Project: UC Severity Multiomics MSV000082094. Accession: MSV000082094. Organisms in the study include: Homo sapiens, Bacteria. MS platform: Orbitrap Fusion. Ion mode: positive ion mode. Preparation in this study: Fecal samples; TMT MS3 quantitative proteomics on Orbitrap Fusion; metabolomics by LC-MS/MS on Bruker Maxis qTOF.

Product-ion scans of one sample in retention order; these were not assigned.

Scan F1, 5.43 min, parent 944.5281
strong (>30%): 441.3701 423.3600
medium (5-30%): 424.3658 442.3748 141.0173 599.3879 129.0540 203.1771 147.0642 221.1893 305.0843 159.0296 309.1157 195.1736 127.0392 411.3617 405.3456 383.3277 315.2647 215.1745 217.1980 323.0953 581.3871 189.1613 247.2083 601.3918
weak (<5%): 233.1863 163.0603

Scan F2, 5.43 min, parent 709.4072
strong (>30%): 709.4115 466.2048
medium (5-30%): 310.1750 146.0616 438.2177 321.1549 439.2142 147.0650 483.2332 147.1135 707.4145 311.1791 706.4039 285.1339 198.1834 484.2441 214.1006 240.1133 449.1781 488.2682 421.1971 337.1573 299.1111 441.2227 663.4123 319.1289 368.1781 197.0524

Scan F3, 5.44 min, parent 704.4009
strong (>30%): 704.4025 310.1743 455.2280 146.0596 222.1854 336.1530
medium (5-30%): 395.2295 129.1004 456.2336 274.1540 290.1494 250.1801 228.1012 410.2139 245.1254 293.1504 311.1812 229.1315 84.0831
weak (<5%): 393.1773 182.0800 411.2271 466.2093 273.1190 438.2101 147.0674 437.2153 337.1601

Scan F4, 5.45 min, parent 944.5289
strong (>30%): 441.3755 423.3619 442.3760 424.3639
medium (5-30%): 141.0168 203.1802 405.3475 599.3933 159.0313 217.1931 189.1644 207.1741 129.0567 219.1740 221.1910 309.1181 229.1971 443.3736 233.1864 617.3989 205.1572 177.1621 315.2685 163.0609 600.4156 261.2235 287.0771 425.3659

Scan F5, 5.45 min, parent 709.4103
strong (>30%): 709.4154 466.2086 706.4030 159.0990 310.1750
medium (5-30%): 146.0569 337.1540 279.1375 456.2293 188.0746 449.1758 355.2594 381.1934 129.0945 141.0713 349.1622 181.0810 101.0620 294.0526 311.1773 330.1504 707.4100 631.3605 437.2247 221.1531 296.1623 300.1967 337.0807

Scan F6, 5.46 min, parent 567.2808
strong (>30%): 146.0609 203.0810
medium (5-30%): 204.0802 282.1098 184.1322 265.0827 156.1405 120.0844 118.0631 186.0567 177.0965 339.1254 193.0951 330.1754 133.1000 327.1274 219.0733 175.0855 281.1116 283.1139 292.1060 174.1522 236.0938 266.0867 127.1081 269.1407 548.2924 165.0511

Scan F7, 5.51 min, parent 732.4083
strong (>30%): 732.4127
medium (5-30%): 466.2074 250.1773 146.0596 279.1313 449.1858 286.1395 467.2061 222.1810 255.1107
weak (<5%): 730.3894 206.0453 158.0934 305.1139 340.1967 321.1814 194.0811 338.1730 343.1756 421.1859 181.1078 271.1220 318.1348 140.0673 153.0461 285.1303 412.1349 168.1015

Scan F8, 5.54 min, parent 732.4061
strong (>30%): 732.4055
medium (5-30%): 466.2039 449.1712 467.2057 687.3877 222.1808 146.0608 321.1513
weak (<5%): 377.1880 457.2178 97.0603 396.1871 353.2204 125.0640 223.1936 197.1037 461.1700 337.0886 712.2333 234.0925 364.1567 395.2266 142.9354 195.0566 338.1798 122.0355 139.0757 425.1799

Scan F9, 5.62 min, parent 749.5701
strong (>30%): 357.2774 358.2791
medium (5-30%): 249.1782 221.1495 211.1444 195.1383 247.1728 161.1297 209.1088 275.1984 201.1701 115.0803 346.2715 257.2454 287.1310
weak (<5%): 353.2496 93.0684 251.1049 360.0332 162.1347 187.1557 349.1085 216.1863 339.2672 189.1610 403.1877 197.1295 242.1466

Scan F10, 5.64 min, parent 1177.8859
strong (>30%): 357.2747
medium (5-30%): 375.2778 358.2730 225.0762 339.2634 1021.8111 1119.6613 416.2923 652.2495 177.0583 533.3633 1174.6150

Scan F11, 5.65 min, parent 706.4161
strong (>30%): 310.1738 146.0600 706.4201 455.2270
medium (5-30%): 336.1505 397.2500 252.1940 456.2312 224.2039 129.1013 151.1091 290.1444 337.1611 245.1269 274.1563 293.1476 311.1768 410.2079 273.1218 147.1099 228.0997 398.2548 704.3925 101.1074 292.1688 137.0571 225.2020
weak (<5%): 427.2267

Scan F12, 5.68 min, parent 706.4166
strong (>30%): 310.1745 706.4152 146.0607 455.2255
medium (5-30%): 336.1559 397.2482 224.2004 456.2388 129.1009 311.1785 290.1531 274.1558 252.1939 228.1009 182.0799 275.1541 398.2495 410.2034 84.0831 273.1216 263.1236 136.0829 147.0631
weak (<5%): 151.1104 245.1246 293.1478 312.1799 427.2441

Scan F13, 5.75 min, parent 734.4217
strong (>30%): 734.4154
medium (5-30%): 466.2040 146.0608 137.0576 224.1965
weak (<5%): 193.0868 475.1865 323.1542 493.3431 467.2018 182.1185 410.1778 693.4096 220.0531 492.3015 209.0794 123.0439 213.1179 125.0621 220.1395 494.2052 347.2410 157.1011 627.3789 313.1677 343.1812 279.1244 313.1099

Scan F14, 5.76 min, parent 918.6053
strong (>30%): 528.3302 492.3064 529.3316
medium (5-30%): 510.3157 493.3080 511.3198 530.3379 339.2652 373.2698
weak (<5%): 340.2767 236.0934 175.1468 149.1322 321.2491 147.1153 494.3129 512.3253

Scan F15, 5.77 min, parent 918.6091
strong (>30%): 528.3308 492.3103 529.3363
medium (5-30%): 510.3202 493.3137 511.3217 339.2704 530.3390
weak (<5%): 389.2705 391.2812 236.0879 125.1011 342.1685 136.0411 412.2389

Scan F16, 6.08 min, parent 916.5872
strong (>30%): 508.3030 492.3085 526.3185 528.3339 509.3063
medium (5-30%): 510.3150 527.3102 437.1807 490.3010 511.3232 355.2610 529.3335 493.3069 491.1864
weak (<5%): 337.2482 257.1913 201.1595 571.2944 339.2727 492.2265 502.3318 107.0803 425.2125 181.0747 232.1411 149.1302 295.1493 298.1682

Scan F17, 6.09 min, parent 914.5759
strong (>30%): 508.3051 526.3171 509.3052
medium (5-30%): 492.3049 528.3242 527.3133 510.3176 490.2856 529.3239 337.2379 474.3261
weak (<5%): 355.2655 480.3304 93.0704 342.1611 523.2893 598.9791 268.1126 522.2800 600.2993 511.3476 161.1248 226.0730 365.1889 207.1762 491.2892 357.2726 493.3075

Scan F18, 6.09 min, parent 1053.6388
strong (>30%): 526.3130 508.3041 492.3076 528.3256 527.3198 509.3053
medium (5-30%): 510.3135 529.3337 493.3035 511.3277 1051.6152
weak (<5%): 339.2568 283.1030 512.3083 136.0352 1053.6526 603.2523 530.3463 123.0412 337.2410 692.6974 154.0529 524.0842 229.1225 269.2068 777.3461 481.3040 901.2130

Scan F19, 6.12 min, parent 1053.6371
strong (>30%): 492.3074 528.3309 526.3126 510.3151 493.3112 527.3116
medium (5-30%): 508.3003 511.3155 529.3245 530.3433 509.3072 494.3155 525.3071 199.0973 253.1492 552.3091 208.0588 335.1376 381.1883 321.1797 296.1055 349.1497 218.2016 938.8397 178.1086 1037.5723 187.1039 244.1919

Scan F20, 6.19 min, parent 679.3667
strong (>30%): 247.1056 146.0599
medium (5-30%): 219.1085 282.1136 428.1781 224.2000 283.1206 265.1161 263.0964 371.1539 209.0803 148.0630 310.1156 102.0677 431.2295 364.2638 211.0973 245.1183 177.1153 429.1806 252.1275 252.1989 285.2044 121.0811 410.1656 365.1825 366.1101 220.1168

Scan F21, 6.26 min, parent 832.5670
strong (>30%): 299.2574 440.2778 441.2750 422.2588
medium (5-30%): 300.2600 357.2760 383.3256 216.0620 384.3223 191.1861 179.0649 209.0774 379.2181 424.2914
weak (<5%): 265.0987 423.2899 459.2126 400.3254 504.1761 340.2726 442.2849 159.0844 381.3211 397.1937 237.1619 410.3314 494.2643 440.2050

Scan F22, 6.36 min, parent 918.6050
strong (>30%): 492.3055 510.3181 493.3085
medium (5-30%): 511.3188 494.3072 528.3238
weak (<5%): 316.1468 512.3295 201.1669 339.2616 189.1629 340.2688 237.0931

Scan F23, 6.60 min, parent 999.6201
strong (>30%): 437.3040 481.2979 235.1346 438.3037 191.1799 455.3180
medium (5-30%): 189.1632 203.1750 483.3069 191.1415 453.3017 247.1699 201.1674 187.1503 175.1492 391.2965 456.3187 953.6339 454.2956 439.3154 482.3003 392.3074 435.2796 409.3126 185.1310 236.1392 471.3074 419.2929

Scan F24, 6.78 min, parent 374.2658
strong (>30%): 123.0428
medium (5-30%): 107.0488 374.2638 133.0647 149.0619 124.0441 163.0724 88.0425 111.0659 228.0774 158.0757 211.1427 168.1405 156.1328 245.1271 93.0711 79.0529 145.0635 292.1224

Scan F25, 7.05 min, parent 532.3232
strong (>30%): 372.2507 354.2398 373.2534
medium (5-30%): 242.1127 355.2448 150.0556 136.0382 166.0493 326.2433 93.0702 135.1157
weak (<5%): 95.0857 219.2048 260.1264 203.1260 195.0000 148.0345 276.1561 374.2599 181.0834 174.0458 201.1135 216.1362 134.0551 277.1714 303.1288 121.1028 137.0858

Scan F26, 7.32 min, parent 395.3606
strong (>30%): 395.3604
medium (5-30%): 351.3343 154.1122 185.1257 209.0809
weak (<5%): 162.0927 163.0791 191.1806 150.0862 124.0394 281.0451 211.1456 153.0894 181.0842 193.0141 193.1280 207.1826

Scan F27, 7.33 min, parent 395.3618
strong (>30%): 395.3605
medium (5-30%): 351.3326 154.1116 149.0224 95.0870 222.9699 307.3127
weak (<5%): 123.0417 152.0760 115.0761 151.0712 122.0694 305.1904 110.0673 109.1015 110.0858 183.0621 180.1523 203.1116 117.0715 307.1501 120.0862 186.1293 213.0808

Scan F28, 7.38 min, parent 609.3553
strong (>30%): 609.3603
medium (5-30%): 145.1001 337.1565 299.1685 163.1113 323.1407 298.1296 237.1132 269.1304 137.0541 221.1515 592.3984 138.0643 279.1004 291.1877 465.2582 198.9715 348.1513 96.0891 591.3180 144.0779 219.0694 185.0479 211.1038 221.1165 553.2763 140.0387 267.1170

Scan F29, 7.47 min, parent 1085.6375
strong (>30%): 1085.6393
medium (5-30%): 414.2579 367.2579 203.1796 93.0698 431.2924 135.0758 413.2828 493.0708 171.1197 709.3104 164.0810 164.1470
weak (<5%): 546.3386 277.1805 705.3683 131.0613 215.1781 627.3337 797.4070 147.1105 327.2408

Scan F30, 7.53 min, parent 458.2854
strong (>30%): 458.2832
medium (5-30%): 165.0936 93.0731 137.0621 151.0777 440.2682 117.0724 119.0871 256.1085 84.0468 185.1331 179.0719 253.1286 251.1307 164.0869 166.0916 151.1134 181.0884 269.1382 293.1216 95.0876 135.0347 255.1324 347.2474 149.1355 439.2776 149.0589 183.0675

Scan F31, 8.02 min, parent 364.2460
strong (>30%): 136.0378 108.0443
medium (5-30%): 110.0588 137.0400 364.2468 95.0864 154.0468 138.0539
weak (<5%): 164.0335 109.0469 109.1016 346.2302 220.0909 80.0517 139.0580 91.0526

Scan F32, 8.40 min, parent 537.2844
strong (>30%): 537.2840 509.2882
medium (5-30%): 522.2607 510.2937 219.0993 123.0361 193.0853 95.0821 251.1183 221.1165 123.0783 167.0354 267.1193 449.2750 535.3576 225.0651 203.1416 109.0979 363.1760 209.0828 269.1343 294.1401 108.0907 116.1155 198.0704 191.0636 436.2599 509.2492

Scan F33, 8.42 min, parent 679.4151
strong (>30%): 679.4148
medium (5-30%): 153.0535 277.1383 508.5133 237.1099 299.1504
weak (<5%): 155.0622 223.0942 251.1228 268.0697 291.1191 239.1489 339.1416 183.1450 305.1073 267.1158 142.9451 281.1386 192.1124 393.2496 367.1721 222.1223 405.2960 479.3398 266.1002 363.1245 379.2121 593.4020

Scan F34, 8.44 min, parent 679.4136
strong (>30%): 679.4121
medium (5-30%): 123.0390
weak (<5%): 268.1239 137.0533 255.1299 677.4113 324.1882 431.3270 417.1892 267.1181 338.2033 307.1524 184.0692 279.1169 99.0821 263.0446 225.1076 123.0751 201.1631 348.2208 361.1691 321.1093 215.1387 349.2043 189.1165 211.0884 101.0733 269.1419

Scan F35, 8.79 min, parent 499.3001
strong (>30%): 499.2961
medium (5-30%): 335.2130 181.0849 137.0590 268.1296 123.0415 239.0900 336.2245 122.0626 251.1216 369.1917 165.0873 109.1004 293.1429 197.0817 213.1073 253.1394 283.0459 291.1543 363.1624 121.0304 411.1926 180.1239
weak (<5%): 124.0858 252.1287 253.0880

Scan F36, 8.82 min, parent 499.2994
strong (>30%): 499.3033
medium (5-30%): 251.1230 209.1239 122.0370 121.0640 123.0433 239.1254 335.2167 124.0473 367.2003 409.2570 107.1328 215.0995 283.1166 215.1451 241.2040 387.2209 135.1155 135.0803 203.1295 147.1184 151.0714 173.1104 213.0283 184.0783
weak (<5%): 265.1434 249.1129 349.2949

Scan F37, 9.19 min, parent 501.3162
strong (>30%): 501.3138
medium (5-30%): 255.1170 443.3469 163.0742 163.1151 209.0725 223.1081 109.0638 347.1783 181.0834 271.1464 137.0515 267.1166 197.0794 163.1442
weak (<5%): 121.0616 347.3078 459.1188 125.0605 173.0982 165.1249 331.1447 99.0427 139.1106 198.0820 195.1022 151.1099 296.1874

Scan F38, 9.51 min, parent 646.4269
strong (>30%): 646.4219
medium (5-30%): 234.1471 586.4059 534.2925 474.2786 280.1475 644.4035 262.1394 587.4132 320.1461 209.0738 341.1534 588.4280 181.0815 284.1186 337.1588 263.1215 269.1280 325.1637 193.0711 475.3412 422.1771 207.1344 137.0585
weak (<5%): 281.1569 227.1382 123.0796 216.1051

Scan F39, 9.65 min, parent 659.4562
strong (>30%): 659.4521
medium (5-30%): 465.3250 313.1736 547.3241 251.1378 341.1597 211.0918 548.3350 353.1501 269.1414 333.1448 329.1523 295.1082 197.0782 297.1277 346.1605 600.4352 577.4627 339.2221 486.2586 417.2722 137.0540 355.1629 179.0618 190.1146 209.1069 335.1873 209.0836

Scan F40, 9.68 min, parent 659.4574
strong (>30%): 659.4537 599.4333
medium (5-30%): 600.4462 417.2656 197.0775 577.4588 333.1385 181.0823 267.1496 465.3268 269.1348 267.1152 444.3329 195.0967 413.2644 99.0434 151.0755 353.2022 295.1472 269.0952 389.1954 415.2106 335.1273 547.3333 124.0479 155.1436 268.1160 127.0933

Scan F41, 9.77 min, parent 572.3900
strong (>30%): 572.3918 266.1329 400.2407
medium (5-30%): 512.3632 123.0407 460.2624 255.1162 248.1266 220.1318 461.2654 325.1628 317.1721 203.1279 348.1443 267.1540 202.0808 202.1227 181.0833 253.1032 288.1174 197.0779 251.1196 209.0746 237.1187 239.0548 313.1546 177.0895 235.1253

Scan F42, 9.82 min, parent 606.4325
strong (>30%): 276.1551 258.1461 322.1629 336.1741 606.4301
medium (5-30%): 235.1292 277.1534 364.1709 434.2856 603.4897 337.1835 304.1575 137.0546 323.1464 435.2988 189.1246 149.0939 382.1762 217.1214 99.0428 177.0860 448.3013 337.2365 155.1047 351.2617 361.2286 265.1716 259.1471

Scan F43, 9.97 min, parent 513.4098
strong (>30%): 513.4102
medium (5-30%): 123.0423 137.0564 195.0911 197.0763 209.0805 181.0839 91.0586 327.1335 138.0679
weak (<5%): 253.0992 225.0683 351.1737 190.1319 143.0290 193.0853 137.1338 205.1241 219.0950 233.1087 256.1143 313.1613 179.1013 312.1515 211.0991 79.0515 106.0480 153.0908

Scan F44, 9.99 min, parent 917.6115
strong (>30%): 415.1751 527.2997 471.2369 581.2349 637.2990 528.3015 472.2382
medium (5-30%): 416.1782 693.3594 582.2416 731.4147 675.3530 619.2924 563.2303 583.3640 749.4178 638.2987 676.3549 620.2981 694.3574 564.2432 259.1665 732.4207 267.1219 639.3016 787.4742 219.1747
weak (<5%): 639.4252

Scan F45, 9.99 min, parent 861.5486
strong (>30%): 415.1728 471.2357 527.2972 581.2352
medium (5-30%): 528.3014 416.1746 563.2260 637.3078 619.2881 675.3434 582.2396 472.2353 149.0563 564.2256 731.4067 219.1712 267.1229 137.0553 732.4104 693.3542 473.2499 529.2990
weak (<5%): 676.3576 620.3083 255.1201 193.0940 584.3553 433.1716

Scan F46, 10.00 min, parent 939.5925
strong (>30%): 939.5951
medium (5-30%): 638.3037 528.3057
weak (<5%): 581.2236 751.4275 749.4144 582.2312 637.2895 279.1099 751.4726 734.4001 209.0791 415.1750 581.2699 413.1969 472.2527 695.3690 245.1872 639.3065 122.0373 563.2021 197.0849 483.2592 533.4328 590.4347 422.2260 499.2717 163.1165

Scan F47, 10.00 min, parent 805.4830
strong (>30%): 415.1741 471.2372 527.2932 563.2260
medium (5-30%): 675.3539 528.3030 416.1844 472.2368 619.2880 581.2328 267.1216 564.2375 583.3608 732.4075 149.0607 265.0980 339.1898 417.1846 637.3052 391.2879 107.0501 529.3171 367.1817 731.4052 325.1541 123.0413 163.1068 211.0800

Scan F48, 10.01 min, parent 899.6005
strong (>30%): 899.5997 219.1719
medium (5-30%): 220.1755 329.1573 207.1388 195.0919 109.1014
weak (<5%): 897.5875 227.1346 593.3998 795.5350 178.1321 497.2749 293.2063

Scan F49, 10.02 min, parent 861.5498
strong (>30%): 471.2356 527.2986 415.1745 581.2384
medium (5-30%): 472.2363 416.1800 528.2988 619.2899 563.2296 675.3452 637.2949 731.4127 693.3634 564.2214 620.2905 582.2426 638.2969 732.4156 267.1212 861.5517 473.2455 676.3549 694.3684 529.3043
weak (<5%): 565.2260 583.3777 149.0595 584.3547

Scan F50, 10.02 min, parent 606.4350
strong (>30%): 322.1617 276.1578
medium (5-30%): 304.1491 323.1661 434.2869 546.4144 235.1302 258.1472 435.2915
weak (<5%): 388.2921 262.1421 181.0891 277.1683 305.1504 207.1368 192.0691 153.1642 157.0989 191.1412 193.0594 239.1251 107.0841 217.1163 303.0930 280.1557 123.0810 165.1056 183.1370

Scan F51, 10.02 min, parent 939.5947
strong (>30%): 939.5953
medium (5-30%): 471.2413 528.3078 527.2990 582.2457 529.3134 472.2391
weak (<5%): 469.2032 638.3061 620.2958 415.1729 676.3627 583.2469 694.3655 692.4864 750.4282 179.1094 451.2367 353.1963 695.3655 523.1674 495.2804 415.2238 441.2139 259.1800 309.1693 255.1213 639.2878
